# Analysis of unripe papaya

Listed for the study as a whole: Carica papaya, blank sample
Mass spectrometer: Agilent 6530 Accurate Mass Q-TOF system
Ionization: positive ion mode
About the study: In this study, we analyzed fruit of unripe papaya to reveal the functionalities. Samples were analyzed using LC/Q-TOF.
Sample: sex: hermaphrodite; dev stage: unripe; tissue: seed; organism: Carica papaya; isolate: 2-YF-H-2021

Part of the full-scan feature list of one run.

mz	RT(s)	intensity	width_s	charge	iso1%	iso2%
146.163	93	1.5e4	6	-	-	-
308.215	93	1.1e4	7	1	19	-
129.021	98	2.1e4	7	-	-	-
382.925	98	1.1e4	5	-	-	-
398.902	98	9.3e3	5	-	-	-
182.961	98	9.1e4	6	-	-	-
143.000	98	5.0e4	7	1	6	-
184.959	98	2.7e4	6	-	-	-
243.000	98	1.3e4	6	-	-	-
267.011	98	1.2e4	6	-	-	-
266.014	98	1.1e4	6	-	-	-
296.942	98	6.3e3	6	-	-	-
383.926	98	6.2e3	5	-	-	-
423.950	98	5.1e3	5	-	-	-
227.984	98	4.9e3	5	-	-	-
84.959	99	7.6e4	7	-	-	-
168.049	99	7.3e4	7	1	22	17
111.009	99	5.0e4	7	-	-	-
112.006	99	4.6e4	7	1	5	-
239.964	99	3.3e4	6	-	-	-
199.940	99	9.9e3	5	-	-	-
299.042	99	4.5e3	6	-	-	-
385.922	99	4.2e3	6	-	-	-
110.008	99	2.6e5	7	-	-	-
223.987	99	1.6e5	6	-	-	-
151.034	99	1.3e5	7	-	-	-
125.985	99	8.9e4	7	-	-	-
224.988	99	5.1e4	6	-	-	-
241.001	99	3.9e4	6	-	-	-
265.013	99	3.6e4	6	-	-	-
128.024	99	2.5e4	7	-	-	-
282.028	99	1.8e4	6	-	-	-
68.982	99	1.7e4	7	-	-	-
242.000	99	1.5e4	6	-	-	-
200.937	99	9.4e3	6	-	-	-
384.923	99	9.1e3	5	-	-	-
283.029	99	7.0e3	6	-	-	-
272.951	99	5.9e3	7	1	23	23
68.017	99	5.2e3	6	-	-	-
127.023	99	1.4e5	7	-	-	-
